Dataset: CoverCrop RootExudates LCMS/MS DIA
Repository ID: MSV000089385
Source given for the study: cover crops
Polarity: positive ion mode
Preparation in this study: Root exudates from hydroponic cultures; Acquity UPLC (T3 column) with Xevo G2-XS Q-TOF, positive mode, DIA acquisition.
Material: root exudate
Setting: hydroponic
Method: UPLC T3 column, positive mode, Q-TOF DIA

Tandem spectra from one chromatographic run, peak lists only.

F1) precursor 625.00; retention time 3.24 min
m/z (Th)	relative abundance
83.085	16
84.081	19
84.960	30
91.054	36
100.112	18
108.081	21
109.066	14
112.040	26
112.112	100
115.055	18
122.024	15
126.056	15
140.050	13
144.100	13
149.024	13
165.019	14
167.062	37
169.078	41
190.123	22
197.071	14
201.047	22
208.135	17
242.175	42
275.146	26
279.094	28
280.190	18
348.164	38
363.162	29
377.178	51
380.215	21
389.179	35
390.180	19
392.215	29
393.247	36
426.212	13
427.198	14

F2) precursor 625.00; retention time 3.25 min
m/z (Th)	relative abundance
83.086	17
84.081	17
84.960	28
91.054	37
98.097	14
100.112	15
108.046	13
108.081	20
112.040	26
112.113	100
115.055	22
122.024	14
126.055	19
144.101	15
149.023	14
167.062	30
169.078	41
190.122	21
197.073	18
201.047	22
208.134	20
242.176	42
275.147	24
279.095	28
280.191	21
348.165	39
363.164	36
377.178	46
380.215	30
389.178	39
390.179	19
392.216	24
393.246	40
426.212	13
427.199	16
432.091	16

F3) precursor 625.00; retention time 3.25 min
m/z (Th)	relative abundance
83.086	17
84.081	24
84.960	29
91.054	41
100.113	18
108.081	23
112.040	19
112.112	100
115.054	18
116.070	15
120.082	15
126.055	16
149.024	22
165.019	15
167.062	18
169.077	40
184.074	17
190.123	24
197.072	23
201.047	23
204.981	18
208.134	24
242.175	39
275.147	25
279.094	26
280.189	20
348.164	43
363.162	39
377.177	50
380.215	34
389.180	53
390.176	20
392.215	27
393.246	52
427.196	20
432.090	22

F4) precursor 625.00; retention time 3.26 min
m/z (Th)	relative abundance
83.086	16
84.045	15
84.082	22
84.960	30
91.055	36
100.113	19
108.045	18
108.081	23
112.112	100
115.054	18
126.056	21
149.024	24
169.079	42
184.074	23
190.124	23
197.073	23
201.048	24
204.982	19
208.134	26
242.175	37
275.147	31
279.094	29
280.191	22
348.165	47
357.020	18
363.163	41
377.177	52
380.215	40
385.972	15
389.179	48
390.178	23
392.217	30
393.247	51
426.212	18
427.197	24
432.092	21

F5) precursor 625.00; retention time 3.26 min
m/z (Th)	relative abundance
83.086	19
84.081	25
84.960	29
91.054	35
100.113	20
104.107	20
108.046	19
108.082	28
112.112	100
115.054	22
126.055	24
149.024	28
169.078	48
184.074	30
190.123	25
197.073	20
201.047	21
204.981	28
208.134	28
242.176	39
275.147	31
279.094	26
280.190	25
288.147	20
348.165	55
357.020	25
363.162	40
377.178	58
380.215	34
385.973	22
389.179	45
390.179	23
392.216	31
393.246	58
426.213	25
427.196	25

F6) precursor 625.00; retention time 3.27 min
m/z (Th)	relative abundance
84.081	24
84.960	23
91.054	31
100.112	18
104.108	20
108.045	18
108.081	28
112.112	100
115.055	22
126.055	23
141.067	16
149.023	28
169.079	52
184.074	26
190.123	25
201.047	26
204.981	32
208.134	28
242.176	32
246.137	19
275.147	25
279.094	28
280.191	29
288.144	16
348.164	50
357.019	29
363.163	44
377.177	57
380.216	28
385.973	26
389.178	40
390.178	28
392.215	23
393.245	54
426.212	26
427.198	32

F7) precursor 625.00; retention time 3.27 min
m/z (Th)	relative abundance
84.081	26
84.960	22
91.055	32
100.113	22
108.046	20
108.080	30
112.112	100
115.055	29
126.056	25
141.067	20
149.024	30
169.078	64
184.075	18
190.123	26
201.047	25
204.982	35
208.134	29
242.175	27
251.100	20
266.183	17
275.147	22
279.095	28
280.191	26
288.146	19
347.163	18
348.165	51
357.019	31
363.163	47
377.178	54
380.216	22
385.972	28
389.179	44
390.179	28
393.247	53
426.213	22
427.197	35

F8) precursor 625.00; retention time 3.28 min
m/z (Th)	relative abundance
84.082	26
84.960	21
91.054	32
100.112	18
108.080	35
109.067	20
112.112	100
115.054	30
126.055	26
141.066	19
149.024	32
169.078	81
190.123	26
201.046	19
204.981	37
208.133	31
242.175	27
251.101	26
279.094	26
280.190	28
288.146	19
347.160	20
348.165	62
349.177	20
357.019	39
363.163	54
377.177	54
380.216	20
385.972	32
389.179	46
390.178	31
393.246	78
394.246	18
426.213	20
427.196	39
489.281	17

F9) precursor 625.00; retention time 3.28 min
m/z (Th)	relative abundance
84.081	19
84.960	18
91.055	27
100.112	16
108.081	29
109.066	19
112.113	77
115.054	23
123.082	14
126.056	22
149.024	23
166.088	16
169.078	71
190.123	26
191.070	14
201.047	19
204.981	33
208.133	24
242.176	20
244.156	13
251.100	28
279.094	18
280.191	22
288.146	13
347.163	17
348.164	48
349.176	20
357.019	28
363.163	50
377.177	46
385.972	29
389.178	31
390.179	23
393.247	100
394.249	20
427.195	30

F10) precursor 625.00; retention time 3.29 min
m/z (Th)	relative abundance
81.070	8
84.081	13
84.960	12
91.055	18
100.113	13
108.081	22
109.065	12
112.112	51
115.054	16
123.080	9
126.055	14
149.024	19
166.088	14
169.079	42
190.123	18
191.070	12
201.047	13
204.981	25
208.134	18
242.174	12
251.101	24
279.094	15
280.191	15
288.145	9
347.162	11
348.164	45
349.178	19
357.019	20
363.163	40
377.177	31
385.971	19
389.179	18
390.178	13
393.247	100
394.249	21
427.195	20

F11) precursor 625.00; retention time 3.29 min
m/z (Th)	relative abundance
81.070	9
84.081	11
84.960	12
91.054	17
100.113	12
108.081	21
109.065	10
112.112	43
115.054	11
126.056	14
149.024	16
165.019	9
166.087	14
169.079	29
190.123	15
201.046	11
204.981	21
208.134	15
242.175	10
251.100	18
279.094	13
280.190	15
288.146	8
305.157	10
347.162	11
348.164	54
349.179	25
357.019	21
363.163	42
377.178	30
385.972	19
389.179	19
390.179	12
393.247	100
394.249	19
427.194	19

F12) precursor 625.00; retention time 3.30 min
m/z (Th)	relative abundance
84.081	15
84.960	14
91.055	22
100.112	14
108.081	24
112.112	55
126.056	16
149.024	20
165.018	11
166.087	16
169.080	24
190.124	21
191.167	10
201.047	14
204.981	24
208.133	16
242.175	11
251.101	15
279.094	14
280.190	20
288.146	11
305.158	13
347.160	11
348.164	72
349.180	45
357.019	25
363.163	59
364.167	10
377.178	41
385.972	20
389.178	24
390.180	13
393.247	100
394.249	20
411.165	11
427.195	28

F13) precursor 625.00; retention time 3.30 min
m/z (Th)	relative abundance
84.081	23
84.960	20
91.054	39
100.113	19
108.081	35
112.112	85
126.055	22
149.024	31
165.019	18
166.087	20
169.081	19
190.123	27
191.166	18
201.048	22
204.982	36
208.134	23
279.093	22
280.191	33
288.146	15
305.157	21
348.164	87
349.181	87
350.186	15
357.019	32
363.163	100
364.168	16
377.178	63
385.972	29
389.178	40
390.179	17
393.247	90
394.247	21
411.164	15
427.195	58
459.270	15
495.149	23

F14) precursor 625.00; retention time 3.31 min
m/z (Th)	relative abundance
84.081	20
84.960	17
91.054	35
100.112	17
108.081	30
112.112	69
126.056	17
149.024	24
165.018	13
166.087	14
190.123	23
191.166	19
201.047	16
204.981	24
208.134	18
211.024	13
279.093	15
280.191	32
305.156	16
348.163	45
349.182	100
350.187	13
357.019	23
363.163	87
364.168	14
377.177	57
385.973	21
389.178	29
390.179	13
393.247	37
409.111	13
411.164	14
427.194	65
428.201	14
459.270	14
495.149	30

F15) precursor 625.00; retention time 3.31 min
m/z (Th)	relative abundance
84.081	18
84.961	13
91.054	30
100.113	13
108.081	22
112.112	48
126.055	12
149.024	17
165.018	11
190.124	20
191.167	16
201.048	14
204.982	18
208.134	13
244.156	10
279.094	16
280.191	30
288.146	10
305.158	13
327.088	10
348.165	21
349.183	100
350.187	16
357.019	19
363.163	71
364.169	11
377.178	40
385.973	19
389.177	18
393.211	16
393.250	10
409.111	11
427.195	54
428.197	10
459.271	11
495.149	28

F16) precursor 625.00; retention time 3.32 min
m/z (Th)	relative abundance
84.081	15
84.960	9
91.054	23
100.113	9
108.081	14
112.112	39
126.056	7
144.102	8
149.023	15
165.019	8
190.124	13
191.167	12
201.046	8
204.981	16
208.134	8
279.095	10
280.191	22
288.146	8
305.157	10
327.088	7
348.167	7
349.183	100
350.187	16
357.019	16
363.163	52
364.166	8
377.178	26
385.972	15
389.178	10
393.211	10
409.111	8
427.195	37
428.198	8
453.137	8
459.270	9
495.150	15

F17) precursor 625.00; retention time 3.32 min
m/z (Th)	relative abundance
84.081	12
84.960	7
91.054	17
100.112	8
108.081	11
112.112	30
121.088	6
126.056	7
144.102	6
149.023	13
165.018	7
190.123	11
191.167	10
201.048	7
204.981	16
207.149	7
211.024	6
279.094	7
280.191	16
288.146	8
305.157	9
327.087	7
349.183	100
350.187	16
357.019	16
363.163	46
364.167	8
377.178	15
382.186	7
385.972	15
409.111	8
426.211	6
427.195	23
453.136	9
459.271	9
495.150	6

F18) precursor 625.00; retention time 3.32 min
m/z (Th)	relative abundance
84.081	9
84.960	5
91.054	11
100.112	7
108.081	9
112.112	24
121.089	6
126.055	5
144.102	5
149.024	11
165.019	6
190.123	8
191.167	8
201.048	5
204.981	15
207.149	7
208.134	5
211.024	5
279.095	6
280.190	11
288.145	6
305.157	6
327.086	6
349.184	100
350.187	16
357.019	15
363.163	41
364.167	6
377.178	10
385.972	13
409.111	7
411.162	6
426.212	7
427.196	13
453.137	11
459.271	8

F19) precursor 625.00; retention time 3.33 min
m/z (Th)	relative abundance
84.081	6
91.055	6
100.113	6
108.081	7
112.113	18
121.037	5
121.088	5
126.055	5
139.051	4
149.023	9
165.018	5
190.123	6
191.167	4
204.981	13
207.149	5
208.135	4
211.022	5
279.093	4
280.191	7
288.146	5
305.158	5
327.088	9
349.184	100
350.187	16
357.019	12
363.163	38
364.168	6
365.158	5
377.179	6
385.973	12
409.113	8
411.164	5
426.213	6
427.199	5
453.137	12
459.271	7

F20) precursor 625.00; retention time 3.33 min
m/z (Th)	relative abundance
84.081	5
84.960	3
91.054	4
100.113	5
108.081	6
112.112	15
121.039	3
121.088	4
126.055	4
139.051	4
149.024	7
165.018	5
190.123	5
201.047	3
204.981	10
211.024	4
222.149	3
279.094	4
280.190	4
288.145	3
298.085	3
305.157	4
327.087	10
349.184	100
350.187	16
357.019	9
363.163	29
364.168	5
365.158	4
377.181	4
385.972	9
409.112	6
411.163	4
426.212	4
453.137	12
459.270	5

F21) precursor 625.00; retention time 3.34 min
m/z (Th)	relative abundance
84.081	4
84.960	2
91.055	3
100.112	3
108.081	4
112.112	11
121.089	4
126.055	2
133.086	2
139.051	2
149.023	5
165.018	3
190.123	3
201.047	2
204.981	6
211.023	3
222.149	2
279.095	3
288.144	2
298.085	3
305.157	3
327.087	8
349.183	100
349.373	3
350.187	15
351.189	2
357.019	6
363.163	21
364.168	3
365.159	3
385.972	5
409.111	4
411.165	2
426.212	3
453.136	7
459.270	4

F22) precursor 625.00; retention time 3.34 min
m/z (Th)	relative abundance
84.081	4
84.960	2
91.055	2
100.112	3
108.081	3
112.112	9
121.088	4
133.086	2
149.024	4
165.019	3
190.123	2
204.981	4
211.023	3
222.150	2
279.094	2
305.158	3
327.087	5
349.183	100
349.373	3
350.187	15
351.189	2
357.019	4
363.163	16
364.167	2
365.157	3
385.972	3
409.111	3
426.213	2
453.137	5
459.269	3

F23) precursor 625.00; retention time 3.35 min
m/z (Th)	relative abundance
84.081	3
89.060	2
100.112	2
108.081	2
112.112	8
121.089	4
133.086	2
149.024	3
165.018	2
201.048	2
211.023	2
222.148	2
305.158	2
327.087	2
349.183	100
349.373	3
350.187	15
363.163	11
365.157	3
453.137	4

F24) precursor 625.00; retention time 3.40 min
m/z (Th)	relative abundance
112.112	5
121.089	8
133.086	2
222.149	4
305.158	4
349.184	100
349.373	4
350.187	15
351.189	2
363.163	12
365.158	3
409.111	2

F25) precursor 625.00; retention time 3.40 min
m/z (Th)	relative abundance
89.060	2
112.112	4
121.089	7
133.086	3
222.150	3
305.157	4
349.184	100
349.373	4
350.188	16
351.190	2
363.163	14
364.167	2
365.158	3

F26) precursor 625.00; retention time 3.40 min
m/z (Th)	relative abundance
89.060	3
112.112	3
121.088	5
133.086	3
222.149	3
305.157	4
349.184	100
350.188	12
363.163	14
364.167	2
365.157	4

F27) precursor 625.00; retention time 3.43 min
m/z (Th)	relative abundance
81.070	3
83.085	3
84.081	4
84.960	6
86.060	8
91.055	4
100.113	3
108.081	5
112.112	20
120.081	3
128.081	10
149.024	4
168.138	15
191.081	3
192.139	3
201.047	6
220.134	3
227.187	4
245.137	5
249.196	5
255.084	3
275.147	8
279.094	6
288.146	3
303.142	5
327.088	5
342.154	3
347.122	3
349.183	100
350.187	15
351.190	3
375.127	5
392.178	3
394.231	9
433.206	3
506.331	3

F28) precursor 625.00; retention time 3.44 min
m/z (Th)	relative abundance
83.086	8
84.082	11
84.960	16
86.060	13
91.055	11
95.086	6
100.113	7
105.071	6
108.081	9
112.112	57
114.092	7
120.081	8
128.081	17
144.101	6
149.024	14
152.069	6
168.138	25
191.082	11
201.048	13
208.135	7
220.134	6
227.187	6
245.137	9
249.197	14
255.086	6
275.146	22
279.094	12
303.142	14
327.087	13
347.122	11
349.184	100
350.188	15
375.127	13
394.231	25
433.206	9
506.332	8

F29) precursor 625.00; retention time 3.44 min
m/z (Th)	relative abundance
70.066	11
83.086	12
84.081	13
84.960	23
86.061	12
91.055	17
95.087	10
100.112	14
108.081	17
112.112	100
114.092	10
120.082	13
121.087	14
128.081	17
149.025	27
168.139	19
191.082	24
192.139	10
201.048	22
208.134	10
220.135	12
236.165	10
245.136	12
249.196	22
275.146	36
279.094	21
303.142	22
327.087	19
347.121	29
349.184	59
375.127	26
392.182	17
394.232	43
432.091	12
433.203	19
506.331	14

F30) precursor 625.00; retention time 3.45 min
m/z (Th)	relative abundance
70.066	10
77.039	9
83.086	11
84.081	12
84.960	23
91.054	16
95.086	12
100.112	15
108.081	12
109.075	10
112.112	100
120.081	11
122.024	12
136.076	13
149.023	25
151.123	9
168.139	10
191.081	30
192.138	11
201.047	20
220.133	12
249.197	29
275.147	34
279.095	21
303.141	17
307.129	9
327.087	16
347.122	41
349.184	26
375.127	33
392.185	22
394.231	41
395.234	10
432.090	15
433.204	17
506.331	13

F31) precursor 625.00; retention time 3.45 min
m/z (Th)	relative abundance
83.086	11
84.082	12
84.960	23
91.055	18
100.113	15
108.081	13
109.075	11
112.113	100
120.081	14
121.086	10
122.024	17
136.075	14
140.035	11
149.024	26
151.123	10
191.081	40
192.140	19
201.047	22
220.134	21
249.197	33
275.147	31
279.094	21
303.142	16
307.131	11
327.088	16
347.122	43
349.184	16
375.127	40
392.184	18
392.209	13
394.230	48
395.232	10
396.202	10
433.203	21
506.330	15
539.270	12

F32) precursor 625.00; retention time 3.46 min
m/z (Th)	relative abundance
70.066	11
83.086	12
84.081	15
84.960	21
91.055	16
95.086	12
100.113	14
108.081	14
109.076	13
112.112	100
120.082	13
122.024	20
136.077	16
140.034	10
146.097	11
149.025	23
191.082	31
192.140	23
201.048	24
206.156	12
220.135	27
249.197	32
275.148	30
279.095	24
303.143	14
327.087	14
347.122	39
349.185	14
375.127	45
392.188	22
392.216	15
394.232	54
395.235	12
433.205	23
506.331	16
539.272	12

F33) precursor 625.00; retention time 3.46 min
m/z (Th)	relative abundance
83.086	12
84.081	15
84.960	24
91.055	18
95.086	14
100.113	14
108.081	17
109.077	11
112.112	100
120.082	13
122.024	14
136.077	15
140.035	11
149.024	17
151.124	13
191.082	22
192.139	23
201.048	19
206.155	14
220.135	23
249.197	37
275.148	33
279.094	25
303.142	13
327.088	12
347.122	23
349.185	12
375.127	43
392.192	30
392.219	16
394.232	63
395.234	11
407.191	11
433.203	28
506.330	17
539.269	13

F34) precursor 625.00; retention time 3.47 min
m/z (Th)	relative abundance
70.065	11
83.086	11
84.082	14
84.960	24
91.055	14
95.086	13
100.112	13
108.081	13
109.075	15
112.112	100
120.081	11
136.077	13
149.023	13
155.086	11
191.082	12
192.139	17
201.048	20
206.155	16
220.134	20
245.137	11
249.197	39
275.147	45
279.094	22
287.109	10
303.142	14
319.174	10
347.122	13
349.185	10
375.127	36
392.189	34
392.217	13
394.231	69
395.234	13
433.205	29
506.332	19
539.268	13

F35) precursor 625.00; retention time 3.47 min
m/z (Th)	relative abundance
70.066	9
83.086	12
84.081	13
84.960	24
91.055	19
95.086	12
100.113	14
108.081	15
109.076	15
112.112	100
114.092	11
120.081	13
136.078	12
149.024	10
151.123	9
201.047	17
206.155	17
220.135	13
245.136	11
249.197	37
275.147	55
276.151	10
279.094	22
287.112	15
303.143	16
319.174	10
375.127	30
392.188	30
392.206	13
394.231	69
395.235	13
396.203	9
407.188	12
433.206	32
506.332	20
539.269	12

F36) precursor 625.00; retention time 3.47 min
m/z (Th)	relative abundance
70.066	10
83.086	10
84.082	14
84.960	24
91.055	17
95.086	13
96.046	11
100.112	13
108.082	15
109.077	14
112.113	100
114.092	11
120.082	13
136.077	10
144.102	10
149.025	12
151.122	10
167.119	11
201.049	22
206.155	14
249.196	42
275.147	69
276.152	11
279.094	20
287.112	20
303.142	21
319.171	10
375.127	19
376.228	10
392.187	36
394.232	72
395.235	12
407.187	15
433.204	32
506.331	21
539.268	11

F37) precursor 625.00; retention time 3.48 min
m/z (Th)	relative abundance
83.086	11
84.082	17
84.960	25
91.055	19
95.086	14
100.113	13
107.059	10
108.081	18
109.075	17
112.112	100
114.092	11
120.082	12
121.088	11
144.103	10
151.123	13
167.118	12
201.048	22
206.155	10
249.197	43
275.147	70
279.095	26
287.110	23
288.146	11
303.141	21
319.174	13
375.126	11
376.233	12
392.186	40
394.232	75
395.232	13
396.204	13
407.188	18
433.204	37
479.286	10
506.332	20
539.268	15

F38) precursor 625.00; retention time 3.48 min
m/z (Th)	relative abundance
70.065	10
77.040	10
83.086	12
84.082	17
84.960	24
91.055	19
95.086	13
96.045	11
100.113	13
108.081	22
109.076	13
112.112	100
114.091	10
120.081	11
121.088	12
151.123	14
167.117	13
184.074	12
201.047	16
249.196	50
275.147	47
279.094	19
287.110	27
289.161	11
303.141	23
319.174	21
376.232	10
392.187	42
394.231	80
395.235	16
396.203	12
407.189	21
433.204	40
479.285	13
506.332	24
539.269	14

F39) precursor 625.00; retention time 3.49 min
m/z (Th)	relative abundance
83.086	14
84.081	19
84.960	24
91.055	18
96.046	14
100.113	14
107.058	16
108.081	25
109.077	14
112.112	100
114.092	10
121.090	13
149.024	10
151.123	15
152.070	10
167.118	14
184.074	14
201.048	21
249.197	56
275.148	30
279.095	23
287.111	33
288.143	11
289.162	14
303.143	24
319.173	22
392.185	43
394.232	98
395.236	17
396.203	14
407.189	24
409.189	12
433.205	44
479.284	20
506.331	25
539.268	13

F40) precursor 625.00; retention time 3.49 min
m/z (Th)	relative abundance
69.045	10
83.086	10
84.081	14
84.960	17
91.055	13
95.086	9
100.113	13
107.059	13
108.081	17
109.076	13
112.112	88
114.092	11
149.024	10
151.123	15
167.118	13
184.074	12
184.134	10
189.139	10
201.048	14
249.197	54
275.148	11
279.094	13
287.111	28
289.161	15
303.143	21
319.174	20
392.186	32
394.231	100
395.235	19
396.203	12
407.189	21
409.186	10
433.205	40
479.284	13
506.332	20
539.267	11
